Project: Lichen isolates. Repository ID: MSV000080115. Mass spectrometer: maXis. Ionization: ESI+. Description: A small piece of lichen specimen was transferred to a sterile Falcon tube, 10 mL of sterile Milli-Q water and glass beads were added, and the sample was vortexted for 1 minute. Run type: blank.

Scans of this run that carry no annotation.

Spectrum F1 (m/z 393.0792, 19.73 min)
111.081 : 62 / 122.056 : 58 / 206.139 : 68 / 208.166 : 64 / 235.143 : 94 / 294.912 : 61 / 302.188 : 61 / 315.754 : 55 / 323.730 : 100 / 325.160 : 59 / 327.220 : 61 / 328.239 : 76 / 329.219 : 59 / 329.257 : 70 / 335.289 : 64 / 337.137 : 58 / 345.302 : 62 / 351.917 : 65 / 353.745 : 76 / 357.080 : 64 / 357.317 : 77 / 358.296 : 62 / 365.315 : 55 / 373.370 : 82 / 376.167 : 58 / 377.678 : 67 / 391.219 : 64 / 391.274 : 65

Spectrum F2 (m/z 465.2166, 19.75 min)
151.035 : 7 / 155.982 : 7 / 158.962 : 6 / 183.805 : 6 / 192.997 : 8 / 200.151 : 6 / 210.113 : 9 / 215.154 : 6 / 226.954 : 11 / 235.183 : 6 / 261.134 : 6 / 304.911 : 6 / 315.903 : 8 / 329.242 : 12 / 338.253 : 6 / 356.288 : 7 / 377.269 : 7 / 391.300 : 15 / 397.238 : 11 / 399.207 : 6 / 407.350 : 6 / 434.393 : 7 / 449.429 : 11 / 455.364 : 8 / 462.335 : 9 / 462.395 : 9 / 462.506 : 6 / 463.359 : 100

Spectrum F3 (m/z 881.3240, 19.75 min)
151.922 : 33 / 179.180 : 31 / 188.093 : 41 / 217.105 : 96 / 226.953 : 61 / 235.217 : 31 / 265.971 : 30 / 281.877 : 31 / 294.939 : 43 / 301.176 : 30 / 315.101 : 31 / 321.232 : 35 / 437.318 : 43 / 441.289 : 59 / 455.307 : 70 / 456.307 : 100 / 459.422 : 41 / 461.321 : 43 / 461.365 : 35 / 463.357 : 84 / 464.378 : 45 / 465.232 : 30 / 465.378 : 57 / 473.359 : 35 / 493.342 : 44 / 607.236 : 36 / 731.980 : 31 / 879.602 : 52

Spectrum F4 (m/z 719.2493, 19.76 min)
158.974 : 57 / 164.923 : 43 / 224.073 : 42 / 226.953 : 100 / 265.099 : 50 / 271.121 : 41 / 303.117 : 44 / 328.799 : 46 / 329.247 : 46 / 343.126 : 41 / 355.271 : 44 / 358.994 : 44 / 361.238 : 43 / 364.339 : 55 / 391.322 : 42 / 441.299 : 47 / 466.230 : 43 / 529.460 : 47 / 545.536 : 44 / 583.892 : 60 / 643.569 : 66 / 693.016 : 42 / 694.426 : 47 / 699.670 : 54 / 716.583 : 58 / 717.504 : 44 / 717.544 : 45 / 717.678 : 68

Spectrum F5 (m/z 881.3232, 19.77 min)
94.867 : 26 / 129.994 : 29 / 200.955 : 31 / 217.104 : 100 / 218.101 : 31 / 226.956 : 90 / 261.135 : 25 / 268.956 : 27 / 281.258 : 26 / 315.203 : 24 / 362.935 : 28 / 441.306 : 35 / 448.214 : 28 / 449.319 : 24 / 455.314 : 36 / 462.856 : 25 / 463.355 : 60 / 464.357 : 48 / 465.374 : 58 / 466.378 : 56 / 504.383 : 30 / 523.358 : 25 / 566.887 : 26 / 585.296 : 27 / 676.863 : 30 / 688.814 : 27 / 782.885 : 28 / 879.608 : 32

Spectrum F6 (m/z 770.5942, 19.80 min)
158.965 : 15 / 169.092 : 10 / 206.796 : 14 / 207.177 : 13 / 217.111 : 10 / 220.157 : 13 / 226.952 : 100 / 229.006 : 11 / 243.939 : 11 / 315.192 : 14 / 323.797 : 12 / 362.916 : 11 / 363.278 : 10 / 377.048 : 10 / 379.354 : 15 / 385.171 : 10 / 395.333 : 12 / 397.339 : 11 / 404.285 : 10 / 417.375 : 10 / 430.915 : 28 / 477.277 : 10 / 493.442 : 10 / 498.895 : 21 / 566.890 : 19 / 634.887 : 18 / 767.637 : 18 / 768.609 : 10

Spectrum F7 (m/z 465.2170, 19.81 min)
151.143 : 7 / 226.946 : 9 / 260.809 : 7 / 297.261 : 9 / 310.956 : 7 / 329.218 : 7 / 329.247 : 13 / 329.275 : 9 / 330.243 : 10 / 355.263 : 8 / 357.225 : 8 / 362.923 : 12 / 371.327 : 6 / 374.760 : 7 / 375.288 : 7 / 388.304 : 6 / 397.318 : 8 / 399.251 : 11 / 411.322 : 6 / 412.701 : 7 / 418.345 : 8 / 437.384 : 6 / 442.657 : 7 / 451.342 : 8 / 453.327 : 7 / 462.365 : 10 / 463.289 : 9 / 463.358 : 100

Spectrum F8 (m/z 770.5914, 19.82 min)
158.961 : 15 / 226.846 : 9 / 226.952 : 100 / 252.880 : 10 / 294.938 : 16 / 326.187 : 10 / 343.223 : 10 / 370.162 : 10 / 377.238 : 9 / 385.219 : 9 / 392.941 : 11 / 395.335 : 20 / 396.354 : 9 / 430.908 : 23 / 477.359 : 9 / 498.908 : 14 / 529.652 : 11 / 566.885 : 33 / 628.531 : 9 / 634.872 : 31 / 698.648 : 9 / 701.476 : 11 / 703.218 : 11 / 726.245 : 10 / 727.737 : 11 / 766.720 : 11 / 767.718 : 15 / 768.636 : 10

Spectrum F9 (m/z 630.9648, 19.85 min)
158.966 : 61 / 173.079 : 34 / 226.952 : 100 / 261.237 : 24 / 300.085 : 25 / 307.107 : 24 / 344.178 : 24 / 355.097 : 28 / 362.931 : 59 / 430.912 : 95 / 473.457 : 29 / 480.739 : 25 / 497.363 : 27 / 498.902 : 36 / 559.520 : 34 / 561.477 : 24 / 571.494 : 25 / 613.535 : 24 / 615.562 : 27 / 627.477 : 49 / 627.602 : 29 / 628.409 : 29 / 628.472 : 53 / 628.524 : 45 / 629.201 : 45 / 629.325 : 24 / 629.343 : 32 / 629.426 : 41

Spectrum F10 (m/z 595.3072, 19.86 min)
107.010 : 40 / 146.048 : 42 / 158.966 : 77 / 173.082 : 80 / 179.057 : 43 / 218.236 : 44 / 226.952 : 100 / 329.253 : 63 / 374.452 : 46 / 457.273 : 45 / 463.355 : 50 / 529.382 : 43 / 533.364 : 41 / 537.426 : 63 / 543.413 : 47 / 549.339 : 64 / 550.338 : 48 / 551.348 : 70 / 574.550 : 64 / 575.406 : 41 / 584.551 : 45 / 592.347 : 45 / 592.449 : 47 / 592.560 : 96 / 592.891 : 42 / 593.007 : 42 / 593.374 : 57 / 593.560 : 95

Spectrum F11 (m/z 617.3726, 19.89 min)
59.005 : 5 / 101.040 : 6 / 202.846 : 6 / 217.015 : 6 / 217.112 : 9 / 260.142 : 5 / 261.229 : 11 / 262.239 : 6 / 263.247 : 100 / 264.249 : 19 / 361.258 : 8 / 363.282 : 7 / 366.286 : 5 / 459.470 : 12 / 546.480 : 6 / 559.499 : 6 / 560.504 : 7 / 597.545 : 8 / 599.569 : 11 / 600.563 : 11 / 601.577 : 10 / 602.589 : 8 / 614.397 : 5 / 614.436 : 5 / 614.527 : 6 / 615.374 : 9 / 615.447 : 31 / 615.560 : 42

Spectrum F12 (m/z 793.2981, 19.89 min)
90.975 : 58 / 226.948 : 85 / 245.139 : 59 / 273.153 : 67 / 309.218 : 64 / 329.254 : 100 / 345.240 : 71 / 362.912 : 65 / 371.155 : 64 / 373.163 : 59 / 379.274 : 63 / 379.926 : 62 / 381.203 : 58 / 409.302 : 90 / 410.312 : 64 / 422.297 : 58 / 425.286 : 60 / 431.039 : 68 / 441.285 : 86 / 493.333 : 58 / 589.392 : 68 / 626.557 : 62 / 700.276 : 63 / 726.364 : 87 / 789.549 : 65 / 789.570 : 79 / 789.698 : 65 / 791.724 : 88

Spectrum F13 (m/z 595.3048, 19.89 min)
97.104 : 50 / 158.967 : 51 / 176.103 : 48 / 183.093 : 54 / 183.147 : 50 / 226.955 : 47 / 255.225 : 52 / 270.221 : 60 / 279.213 : 49 / 320.860 : 46 / 458.231 : 61 / 459.084 : 65 / 527.378 : 47 / 529.327 : 50 / 531.364 : 55 / 533.350 : 45 / 533.498 : 44 / 534.488 : 47 / 539.458 : 50 / 541.426 : 49 / 542.428 : 53 / 551.349 : 81 / 552.357 : 45 / 591.560 : 70 / 592.502 : 45 / 592.548 : 84 / 593.505 : 100 / 593.582 : 67

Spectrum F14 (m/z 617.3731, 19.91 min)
96.069 : 6 / 115.055 : 6 / 193.027 : 7 / 205.168 : 8 / 207.178 : 9 / 226.949 : 6 / 259.219 : 8 / 263.246 : 100 / 264.251 : 19 / 265.261 : 10 / 281.265 : 6 / 281.943 : 6 / 360.263 : 6 / 363.282 : 6 / 364.277 : 7 / 394.691 : 6 / 459.463 : 14 / 531.357 : 6 / 559.493 : 6 / 560.505 : 17 / 562.516 : 7 / 599.562 : 10 / 600.569 : 7 / 601.587 : 21 / 602.579 : 8 / 614.539 : 13 / 615.445 : 22 / 615.559 : 31

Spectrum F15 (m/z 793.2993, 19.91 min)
106.950 : 39 / 199.046 : 45 / 217.100 : 44 / 226.949 : 100 / 265.822 : 40 / 309.694 : 42 / 334.005 : 41 / 368.181 : 41 / 376.260 : 37 / 377.294 : 37 / 379.306 : 51 / 393.293 : 54 / 540.887 : 50 / 566.877 : 40 / 588.295 : 38 / 642.927 : 37 / 657.927 : 44 / 702.907 : 37 / 727.468 : 37 / 770.428 : 50 / 779.164 : 40 / 783.403 : 40 / 789.607 : 49 / 791.519 : 87 / 791.615 : 48 / 791.685 : 49 / 791.707 : 59 / 791.728 : 61

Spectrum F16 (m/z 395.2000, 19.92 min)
109.028 : 8 / 171.055 : 7 / 173.078 : 7 / 185.842 : 8 / 186.798 : 10 / 201.169 : 8 / 253.140 : 6 / 257.976 : 9 / 295.979 : 7 / 299.310 : 10 / 305.891 : 9 / 317.290 : 12 / 321.264 : 8 / 329.244 : 33 / 330.250 : 10 / 336.309 : 7 / 342.287 : 9 / 354.258 : 7 / 355.267 : 7 / 355.338 : 8 / 358.146 : 7 / 370.825 : 6 / 373.359 : 12 / 380.340 : 9 / 392.180 : 6 / 392.255 : 9 / 393.209 : 100 / 393.282 : 8

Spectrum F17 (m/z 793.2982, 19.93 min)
158.962 : 72 / 173.073 : 71 / 186.141 : 71 / 226.954 : 100 / 293.168 : 77 / 329.246 : 68 / 336.012 : 68 / 340.912 : 78 / 360.020 : 78 / 364.950 : 68 / 365.148 : 72 / 377.257 : 80 / 381.299 : 99 / 388.837 : 72 / 404.923 : 65 / 419.387 : 65 / 423.330 : 70 / 461.414 : 93 / 501.371 : 87 / 513.383 : 90 / 540.868 : 65 / 660.804 : 72 / 773.597 : 87 / 789.029 : 71 / 790.979 : 81 / 791.524 : 85 / 791.724 : 97 / 793.289 : 72

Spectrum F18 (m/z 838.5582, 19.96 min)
158.966 : 12 / 160.973 : 7 / 226.952 : 100 / 227.958 : 12 / 294.937 : 11 / 316.161 : 7 / 329.244 : 7 / 344.226 : 7 / 360.700 : 7 / 362.921 : 10 / 363.931 : 7 / 401.946 : 8 / 415.151 : 7 / 421.232 : 8 / 424.863 : 7 / 430.916 : 14 / 461.448 : 9 / 472.315 : 7 / 521.871 : 10 / 566.893 : 26 / 568.907 : 7 / 634.876 : 16 / 689.535 : 8 / 702.867 : 17 / 758.487 : 7 / 834.765 : 9 / 835.595 : 12 / 835.773 : 7

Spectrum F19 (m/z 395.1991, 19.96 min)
45.977 : 9 / 82.942 : 8 / 123.943 : 8 / 201.073 : 8 / 224.869 : 8 / 226.959 : 8 / 236.969 : 10 / 255.069 : 7 / 255.138 : 8 / 299.272 : 7 / 315.270 : 8 / 318.288 : 8 / 327.105 : 7 / 328.979 : 7 / 329.243 : 53 / 330.215 : 7 / 341.184 : 8 / 353.277 : 7 / 354.082 : 8 / 357.276 : 12 / 360.315 : 8 / 373.343 : 8 / 374.344 : 9 / 374.964 : 7 / 380.267 : 7 / 384.361 : 8 / 392.192 : 9 / 393.210 : 100

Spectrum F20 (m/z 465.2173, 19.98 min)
68.882 : 12 / 119.028 : 12 / 157.080 : 9 / 160.968 : 9 / 169.033 : 10 / 179.179 : 11 / 279.988 : 9 / 329.247 : 16 / 330.257 : 18 / 356.307 : 12 / 359.164 : 12 / 362.926 : 10 / 363.928 : 9 / 367.445 : 9 / 391.286 : 14 / 397.309 : 11 / 398.230 : 9 / 425.191 : 9 / 429.239 : 9 / 430.909 : 13 / 447.410 : 10 / 461.791 : 10 / 462.201 : 9 / 462.347 : 22 / 462.565 : 11 / 463.358 : 100 / 463.417 : 22 / 465.217 : 15

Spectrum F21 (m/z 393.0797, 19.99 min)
91.055 : 82 / 93.885 : 77 / 107.082 : 61 / 123.065 : 56 / 123.085 : 71 / 141.858 : 62 / 142.941 : 62 / 151.087 : 68 / 163.073 : 74 / 184.894 : 59 / 226.945 : 61 / 296.151 : 55 / 302.916 : 56 / 316.763 : 56 / 317.277 : 61 / 317.309 : 76 / 329.241 : 70 / 332.744 : 61 / 333.289 : 100 / 336.834 : 68 / 348.156 : 71 / 350.280 : 91 / 371.117 : 76 / 371.330 : 79 / 390.138 : 68 / 390.334 : 65 / 391.275 : 59 / 391.318 : 77

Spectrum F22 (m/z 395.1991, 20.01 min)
60.919 : 11 / 88.882 : 8 / 97.045 : 8 / 113.076 : 9 / 140.968 : 10 / 158.961 : 15 / 179.171 : 11 / 189.161 : 8 / 217.103 : 11 / 226.945 : 8 / 281.267 : 8 / 281.823 : 9 / 292.130 : 8 / 297.292 : 12 / 308.871 : 10 / 312.312 : 10 / 314.289 : 9 / 318.079 : 10 / 329.243 : 31 / 333.976 : 10 / 335.298 : 9 / 373.351 : 8 / 374.248 : 9 / 387.775 : 12 / 392.313 : 9 / 392.366 : 8 / 393.209 : 100 / 393.294 : 15

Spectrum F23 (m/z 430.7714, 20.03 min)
58.053 : 4 / 129.076 : 3 / 151.922 : 3 / 158.965 : 15 / 158.996 : 3 / 161.086 : 3 / 199.085 : 3 / 199.959 : 3 / 226.825 : 3 / 226.882 : 3 / 226.952 : 100 / 227.956 : 8 / 248.164 : 3 / 294.933 : 6 / 297.244 : 3 / 329.240 : 4 / 361.241 : 4 / 362.928 : 6 / 363.078 : 3 / 363.768 : 3 / 369.909 : 3 / 371.147 : 3 / 389.273 : 3 / 393.774 : 4 / 409.364 : 3 / 415.285 : 3 / 416.271 : 3 / 428.327 : 5

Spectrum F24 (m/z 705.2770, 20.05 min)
145.959 : 8 / 154.022 : 8 / 158.965 : 45 / 198.084 : 8 / 209.078 : 8 / 226.950 : 72 / 227.957 : 12 / 299.830 : 10 / 349.319 : 9 / 362.924 : 22 / 398.428 : 8 / 430.916 : 100 / 442.874 : 8 / 498.904 : 37 / 566.884 : 18 / 634.898 : 12 / 635.189 : 8 / 636.283 : 9 / 649.580 : 12 / 669.607 : 8 / 670.477 : 9 / 681.603 : 8 / 701.574 : 14 / 702.575 : 10 / 702.781 : 10 / 703.198 : 16 / 703.498 : 28 / 703.604 : 13

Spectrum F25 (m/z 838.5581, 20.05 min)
158.965 : 27 / 173.080 : 13 / 226.952 : 100 / 261.131 : 9 / 280.731 : 9 / 310.300 : 11 / 362.923 : 46 / 413.255 : 9 / 430.912 : 24 / 431.917 : 9 / 449.381 : 12 / 451.244 : 14 / 461.905 : 10 / 471.347 : 11 / 497.265 : 9 / 498.905 : 23 / 535.360 : 10 / 555.293 : 12 / 566.781 : 9 / 566.892 : 45 / 617.163 : 10 / 634.880 : 27 / 673.134 : 10 / 699.068 : 10 / 702.860 : 23 / 703.864 : 14 / 834.789 : 10 / 836.580 : 10

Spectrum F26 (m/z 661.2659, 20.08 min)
86.882 : 26 / 122.098 : 25 / 178.144 : 36 / 205.180 : 29 / 226.947 : 37 / 250.915 : 26 / 252.880 : 25 / 305.293 : 68 / 352.257 : 24 / 367.296 : 29 / 381.230 : 30 / 395.325 : 81 / 405.326 : 24 / 424.067 : 25 / 527.359 : 27 / 603.512 : 24 / 605.582 : 29 / 615.456 : 25 / 619.343 : 27 / 626.427 : 25 / 636.695 : 29 / 647.280 : 29 / 649.900 : 30 / 658.437 : 26 / 658.897 : 24 / 659.377 : 25 / 659.463 : 100 / 659.628 : 60

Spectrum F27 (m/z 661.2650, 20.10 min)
158.966 : 31 / 175.116 : 25 / 226.954 : 37 / 239.161 : 26 / 291.266 : 26 / 298.223 : 32 / 305.297 : 53 / 306.898 : 34 / 310.265 : 28 / 315.108 : 27 / 326.299 : 27 / 348.855 : 27 / 371.343 : 30 / 395.330 : 71 / 396.315 : 42 / 406.707 : 29 / 436.922 : 31 / 458.333 : 26 / 463.297 : 26 / 525.834 : 27 / 597.527 : 29 / 600.499 : 25 / 615.432 : 26 / 642.601 : 30 / 643.604 : 29 / 658.528 : 33 / 659.470 : 100 / 659.598 : 71

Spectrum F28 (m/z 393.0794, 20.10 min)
97.049 : 100 / 103.061 : 95 / 105.073 : 92 / 119.054 : 73 / 199.037 : 74 / 200.957 : 68 / 207.029 : 68 / 217.273 : 73 / 279.156 : 69 / 281.272 : 74 / 299.282 : 66 / 310.125 : 73 / 310.290 : 60 / 313.170 : 66 / 321.025 : 79 / 321.317 : 64 / 326.946 : 68 / 333.184 : 77 / 335.290 : 60 / 345.184 : 73 / 355.833 : 84 / 373.051 : 69 / 374.363 : 64 / 375.216 : 61 / 381.323 : 74 / 384.337 : 73 / 390.224 : 60 / 391.388 : 69

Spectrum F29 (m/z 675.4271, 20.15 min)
147.106 : 38 / 198.995 : 35 / 211.005 : 34 / 226.954 : 34 / 250.181 : 35 / 296.167 : 37 / 303.275 : 64 / 317.298 : 45 / 319.306 : 36 / 321.331 : 60 / 324.188 : 36 / 404.301 : 35 / 423.373 : 60 / 435.392 : 36 / 468.831 : 37 / 485.372 : 37 / 512.938 : 34 / 533.453 : 33 / 543.463 : 36 / 553.906 : 34 / 617.437 : 36 / 617.588 : 53 / 656.053 : 34 / 657.650 : 100 / 658.633 : 61 / 659.514 : 42 / 673.502 : 34 / 673.628 : 82

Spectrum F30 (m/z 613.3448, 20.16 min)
121.014 : 23 / 185.140 : 24 / 257.196 : 24 / 259.216 : 57 / 261.229 : 50 / 263.249 : 100 / 282.903 : 24 / 283.268 : 32 / 288.920 : 23 / 297.165 : 26 / 363.284 : 31 / 373.345 : 29 / 439.225 : 31 / 450.331 : 23 / 457.448 : 35 / 457.778 : 24 / 458.456 : 30 / 459.464 : 23 / 467.182 : 23 / 489.414 : 23 / 536.857 : 25 / 559.482 : 29 / 591.349 : 33 / 597.541 : 27 / 599.566 : 41 / 610.340 : 27 / 611.586 : 23 / 613.339 : 32
